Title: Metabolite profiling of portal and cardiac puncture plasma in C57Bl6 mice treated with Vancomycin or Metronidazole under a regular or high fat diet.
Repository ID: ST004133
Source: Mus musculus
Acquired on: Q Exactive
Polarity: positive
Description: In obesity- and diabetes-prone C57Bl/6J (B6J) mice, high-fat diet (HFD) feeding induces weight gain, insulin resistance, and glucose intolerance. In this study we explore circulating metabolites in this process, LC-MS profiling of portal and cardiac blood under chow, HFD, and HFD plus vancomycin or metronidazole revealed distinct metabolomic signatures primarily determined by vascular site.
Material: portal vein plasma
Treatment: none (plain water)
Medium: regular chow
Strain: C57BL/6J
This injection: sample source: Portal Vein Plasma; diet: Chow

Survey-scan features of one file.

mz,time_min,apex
321.164,1.64,6.0e5
164.033,1.64,4.4e5
330.261,1.64,3.2e5
445.365,1.64,3.1e5
416.296,1.64,3.0e5
269.098,1.64,2.7e5
317.209,1.64,2.7e5
371.240,1.64,2.5e5
702.437,1.64,2.3e5
131.533,1.64,2.2e5
488.355,1.64,2.2e5
369.261,1.64,2.1e5
605.405,1.64,2.0e5
355.245,1.64,2.0e5
319.224,1.65,1.1e6
762.492,1.65,5.8e5
501.339,1.65,3.3e5
297.240,1.65,3.2e5
225.183,1.65,2.8e5
504.278,1.65,2.7e5
171.137,1.65,2.6e5
197.153,1.65,2.3e5
269.246,1.65,2.2e5
325.235,1.65,2.0e5
676.420,1.65,2.6e6
327.229,1.65,4.4e5
688.420,1.65,4.0e5
460.323,1.65,3.8e5
295.224,1.65,2.7e5
359.240,1.66,9.1e5
376.266,1.66,9.0e5
604.402,1.66,6.1e5
495.290,1.66,3.0e5
249.110,1.66,2.5e5
616.400,1.66,2.4e5
446.307,1.66,3.0e6
504.350,1.66,1.6e6
362.251,1.66,8.0e5
576.371,1.66,7.7e5
748.477,1.66,7.5e5
